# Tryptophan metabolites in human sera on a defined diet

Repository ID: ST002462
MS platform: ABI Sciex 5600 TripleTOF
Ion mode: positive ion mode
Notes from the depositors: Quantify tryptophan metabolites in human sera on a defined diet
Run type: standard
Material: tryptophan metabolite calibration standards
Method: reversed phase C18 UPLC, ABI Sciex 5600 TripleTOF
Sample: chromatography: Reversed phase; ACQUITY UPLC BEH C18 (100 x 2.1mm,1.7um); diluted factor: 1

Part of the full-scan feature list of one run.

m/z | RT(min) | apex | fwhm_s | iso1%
224.100 | 18.63 | 9.3e1 | 23 | -
102.964 | 18.63 | 8.9e1 | 23 | -
207.122 | 18.63 | 8.4e1 | 18 | -
127.088 | 18.63 | 8.2e1 | 14 | -
171.080 | 18.63 | 7.5e1 | 21 | -
120.092 | 18.63 | 7.4e1 | 25 | -
155.099 | 18.63 | 7.0e1 | 23 | -
87.944 | 18.63 | 6.7e1 | 21 | -
185.006 | 18.63 | 6.5e1 | 34 | -
203.167 | 18.63 | 6.3e1 | 21 | -
95.057 | 18.63 | 5.9e1 | 18 | -
153.142 | 18.63 | 5.9e1 | 12 | -
153.072 | 18.63 | 5.5e1 | 28 | -
131.132 | 18.63 | 5.4e1 | 14 | -
133.114 | 18.63 | 5.2e1 | 32 | -
80.952 | 18.63 | 4.8e1 | 23 | -
148.104 | 18.67 | 8.3e1 | 32 | -
315.214 | 18.71 | 1.7e2 | 21 | -
235.160 | 18.71 | 1.1e2 | 32 | -
74.102 | 18.71 | 5.4e1 | 16 | -
245.109 | 18.75 | 9.9e1 | 16 | -
211.134 | 18.75 | 9.2e1 | 11 | -
136.086 | 18.75 | 7.8e1 | 28 | -
151.129 | 18.75 | 7.2e1 | 16 | -
223.194 | 18.75 | 6.9e1 | 18 | -
341.138 | 18.78 | 2.2e2 | 16 | -
279.129 | 18.78 | 2.0e2 | 18 | -
270.312 | 18.78 | 1.5e2 | 21 | -
295.187 | 18.78 | 1.4e2 | 16 | -
338.386 | 18.78 | 1.4e2 | 25 | -
181.105 | 18.78 | 1.3e2 | 21 | -
269.171 | 18.78 | 1.3e2 | 16 | -
355.157 | 18.78 | 1.3e2 | 18 | -
239.264 | 18.78 | 1.3e2 | 21 | -
317.148 | 18.78 | 1.2e2 | 16 | -
367.218 | 18.78 | 1.2e2 | 32 | -
265.139 | 18.78 | 1.2e2 | 11 | -
213.171 | 18.78 | 1.1e2 | 16 | -
229.242 | 18.78 | 1.1e2 | 23 | -
192.159 | 18.78 | 1.1e2 | 14 | -
242.150 | 18.78 | 1.0e2 | 41 | -
150.042 | 18.78 | 9.8e1 | 18 | -
111.127 | 18.78 | 9.4e1 | 14 | -
265.172 | 18.78 | 9.0e1 | 14 | -
371.364 | 18.78 | 8.9e1 | 11 | -
309.207 | 18.78 | 8.8e1 | 28 | -
237.176 | 18.78 | 8.6e1 | 21 | -
233.122 | 18.78 | 8.6e1 | 14 | -
245.129 | 18.78 | 8.6e1 | 16 | -
137.128 | 18.78 | 7.6e1 | 16 | -
257.278 | 18.78 | 7.2e1 | 23 | -
123.067 | 18.78 | 6.8e1 | 48 | -
97.073 | 18.78 | 6.4e1 | 48 | -
155.123 | 18.78 | 5.9e1 | 16 | -
258.129 | 18.78 | 4.8e1 | 18 | -
107.059 | 18.82 | 4.3e1 | 30 | -
60.084 | 18.82 | 2.7e1 | 21 | -
349.229 | 18.86 | 1.6e2 | 16 | -
341.348 | 18.86 | 1.2e2 | 11 | -
226.205 | 18.86 | 1.2e2 | 21 | -
128.972 | 18.86 | 1.2e2 | 34 | -
234.122 | 18.86 | 1.0e2 | 16 | -
285.165 | 18.86 | 9.7e1 | 12 | -
166.009 | 18.86 | 8.3e1 | 16 | -
211.161 | 18.86 | 8.0e1 | 16 | -
445.314 | 18.86 | 7.5e1 | 18 | -
430.300 | 18.86 | 6.1e1 | 12 | -
189.151 | 18.86 | 5.9e1 | 30 | -
218.133 | 18.90 | 1.2e2 | 18 | -
209.103 | 18.90 | 1.0e2 | 12 | -
288.957 | 18.90 | 8.6e1 | 44 | -
117.081 | 18.90 | 7.0e1 | 14 | -
141.082 | 18.90 | 5.8e1 | 12 | -
111.055 | 18.90 | 5.6e1 | 39 | -
245.910 | 18.90 | 5.6e1 | 16 | -
149.108 | 18.90 | 5.6e1 | 18 | -
169.139 | 18.90 | 4.6e1 | 16 | -
81.059 | 18.90 | 4.3e1 | 14 | -
69.016 | 18.90 | 3.2e1 | 18 | -
385.366 | 18.94 | 1.3e2 | 14 | -
186.208 | 18.94 | 3.6e1 | 25 | -
159.129 | 18.98 | 7.1e1 | 16 | -
235.156 | 18.98 | 6.2e1 | 18 | -
149.075 | 18.98 | 5.7e1 | 21 | -
123.128 | 18.98 | 4.4e1 | 34 | -
93.076 | 18.98 | 4.0e1 | 16 | -
213.133 | 19.01 | 6.0e1 | 25 | -
237.136 | 19.09 | 1.2e2 | 9 | -
128.032 | 19.13 | 7.5e1 | 30 | -
229.167 | 19.13 | 7.1e1 | 39 | -
65.969 | 19.13 | 5.3e1 | 25 | -
144.116 | 19.13 | 3.8e1 | 18 | -
112.060 | 19.17 | 5.3e1 | 28 | -
81.966 | 19.17 | 3.9e1 | 14 | -
305.196 | 19.21 | 1.6e2 | 16 | -
236.199 | 19.21 | 1.1e2 | 18 | -
81.527 | 19.21 | 6.3e1 | 14 | -
122.071 | 19.21 | 2.8e1 | 25 | -
214.943 | 19.24 | 1.8e2 | 16 | -
209.104 | 19.24 | 9.3e1 | 21 | -
206.112 | 19.24 | 7.4e1 | 25 | -
209.959 | 19.24 | 7.3e1 | 23 | -
198.963 | 19.24 | 7.1e1 | 9 | -
55.984 | 19.24 | 3.7e1 | 23 | -
104.080 | 19.24 | 3.4e1 | 16 | -
110.019 | 19.28 | 2.2e2 | 34 | -
261.162 | 19.28 | 2.2e2 | 30 | -
188.074 | 19.28 | 1.8e2 | 21 | -
184.905 | 19.28 | 1.3e2 | 28 | -
170.114 | 19.28 | 1.2e2 | 14 | -
371.147 | 19.28 | 1.2e2 | 16 | -
88.960 | 19.28 | 9.2e1 | 12 | -
134.085 | 19.28 | 8.7e1 | 25 | -
115.016 | 19.28 | 8.7e1 | 16 | -
121.978 | 19.28 | 7.7e1 | 28 | -
260.967 | 19.28 | 6.5e1 | 16 | -
138.141 | 19.28 | 6.3e1 | 21 | -
186.135 | 19.28 | 5.5e1 | 16 | -
120.093 | 19.28 | 4.8e1 | 14 | -
97.963 | 19.32 | 2.2e2 | 18 | -
140.083 | 19.32 | 2.0e2 | 44 | -
98.000 | 19.32 | 1.2e2 | 18 | -
91.021 | 19.32 | 1.2e2 | 32 | -
191.046 | 19.32 | 1.2e2 | 16 | -
414.328 | 19.32 | 1.1e2 | 16 | -
295.190 | 19.32 | 9.4e1 | 14 | -
221.179 | 19.32 | 8.8e1 | 41 | -
153.071 | 19.32 | 8.7e1 | 21 | -
81.059 | 19.32 | 7.5e1 | 18 | -
153.143 | 19.32 | 7.0e1 | 21 | -
119.098 | 19.32 | 6.9e1 | 28 | -
81.076 | 19.32 | 6.8e1 | 39 | -
98.991 | 19.32 | 6.4e1 | 18 | -
150.999 | 19.32 | 6.4e1 | 23 | -
107.095 | 19.32 | 6.1e1 | 18 | -
112.018 | 19.32 | 5.8e1 | 18 | -
223.120 | 19.32 | 5.7e1 | 30 | -
110.986 | 19.32 | 4.9e1 | 21 | -
179.092 | 19.32 | 4.4e1 | 25 | -
54.500 | 19.32 | 4.4e1 | 23 | -
81.943 | 19.36 | 2.3e2 | 41 | -
182.006 | 19.36 | 2.0e2 | 16 | -
327.120 | 19.36 | 2.0e2 | 9 | -
235.196 | 19.36 | 1.7e2 | 23 | -
193.143 | 19.36 | 1.7e2 | 30 | -
127.975 | 19.36 | 1.6e2 | 14 | -
215.150 | 19.36 | 1.6e2 | 25 | -
207.122 | 19.36 | 1.6e2 | 12 | -
83.055 | 19.36 | 1.6e2 | 11 | -
193.105 | 19.36 | 1.4e2 | 16 | -
176.991 | 19.36 | 1.4e2 | 21 | -
156.907 | 19.36 | 1.2e2 | 18 | -
177.075 | 19.36 | 1.2e2 | 14 | -
224.095 | 19.36 | 1.2e2 | 28 | -
351.143 | 19.36 | 1.0e2 | 9 | -
191.125 | 19.36 | 9.8e1 | 23 | -
119.967 | 19.36 | 9.6e1 | 21 | -
153.106 | 19.36 | 8.2e1 | 28 | -
111.020 | 19.36 | 8.1e1 | 16 | -
128.086 | 19.36 | 8.0e1 | 11 | -
175.057 | 19.36 | 5.8e1 | 18 | -
80.947 | 19.36 | 5.6e1 | 21 | -
169.142 | 19.36 | 5.2e1 | 21 | -
125.975 | 19.40 | 1.9e2 | 25 | -
137.978 | 19.40 | 1.7e2 | 18 | -
125.108 | 19.40 | 1.2e2 | 37 | -
113.045 | 19.40 | 8.9e1 | 21 | -
141.084 | 19.40 | 7.4e1 | 32 | -
67.939 | 19.40 | 7.2e1 | 16 | -
265.132 | 19.40 | 6.8e1 | 16 | -
167.124 | 19.40 | 6.6e1 | 14 | -
239.264 | 19.40 | 6.0e1 | 25 | -
69.018 | 19.40 | 5.5e1 | 23 | -
181.141 | 19.40 | 4.7e1 | 16 | -
130.098 | 19.40 | 4.6e1 | 18 | -
86.948 | 19.40 | 3.7e1 | 21 | -
207.198 | 19.44 | 7.6e1 | 28 | -
122.031 | 19.47 | 6.6e1 | 23 | -
171.098 | 19.51 | 1.8e2 | 16 | -
99.957 | 19.51 | 1.3e2 | 53 | -
149.969 | 19.51 | 1.2e2 | 21 | -
195.142 | 19.51 | 8.3e1 | 23 | -
135.092 | 19.51 | 7.9e1 | 25 | -
178.142 | 19.51 | 6.8e1 | 32 | -
242.285 | 19.51 | 6.6e1 | 23 | -
181.951 | 19.55 | 1.1e2 | 28 | -
88.020 | 19.55 | 8.7e1 | 23 | -
123.976 | 19.55 | 7.3e1 | 32 | -
75.050 | 19.55 | 5.6e1 | 14 | -
62.986 | 19.55 | 5.2e1 | 18 | -
217.887 | 19.67 | 2.0e2 | 18 | -
199.192 | 19.67 | 1.0e2 | 18 | -
186.005 | 19.70 | 1.1e2 | 46 | -
247.922 | 19.70 | 1.0e2 | 18 | -
88.959 | 19.70 | 4.8e1 | 18 | -
174.001 | 19.74 | 2.3e2 | 16 | -
79.004 | 19.74 | 2.1e2 | 30 | -
193.051 | 19.74 | 2.1e2 | 18 | -
243.912 | 19.74 | 1.1e2 | 14 | -
161.114 | 19.74 | 1.1e2 | 11 | -
170.114 | 19.74 | 8.9e1 | 16 | -
336.172 | 19.74 | 8.4e1 | 9 | -
339.310 | 19.78 | 6.4e1 | 23 | -
193.939 | 19.82 | 1.8e2 | 11 | -
227.228 | 19.82 | 1.7e2 | 11 | -
201.032 | 19.82 | 1.6e2 | 21 | -
295.891 | 19.82 | 1.5e2 | 14 | -
217.029 | 19.82 | 1.5e2 | 23 | -
185.946 | 19.82 | 1.5e2 | 16 | -
60.990 | 19.86 | 2.1e2 | 25 | -
